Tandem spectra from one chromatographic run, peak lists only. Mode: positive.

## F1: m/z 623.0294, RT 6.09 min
125.9905 9
269.9361 12
289.9418 17
291.9380 10
331.9538 24
351.9588 20
393.9694 50
413.9770 29
415.9725 24
455.9868 36
475.9932 36
477.9883 52
540.0059 100
558.0163 36

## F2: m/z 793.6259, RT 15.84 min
81.0180 45
94.0259 16
108.0419 4
136.0726 6
150.0883 8
164.1046 8
178.1199 13
184.0727 77
206.1514 10
221.1743 52
250.1771 100
266.1720 29
362.3041 5
408.3073 15

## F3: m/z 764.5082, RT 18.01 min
86.0960 5
184.0733 100
762.6033 14

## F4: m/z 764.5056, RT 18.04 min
120.9656 7
184.0733 100
762.6009 19

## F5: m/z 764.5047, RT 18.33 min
95.0854 5
120.9658 7
184.0728 100
493.3896 10
634.4084 6
762.5979 15

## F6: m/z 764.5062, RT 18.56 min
83.0854 5
120.9662 10
164.0083 13
184.0732 100
762.5994 15

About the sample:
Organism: Mus musculus
MS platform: impact II
Preparation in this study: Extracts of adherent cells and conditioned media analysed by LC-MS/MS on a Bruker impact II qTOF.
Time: 0 h post exposure
Strain: LA-4
Material: cells
Data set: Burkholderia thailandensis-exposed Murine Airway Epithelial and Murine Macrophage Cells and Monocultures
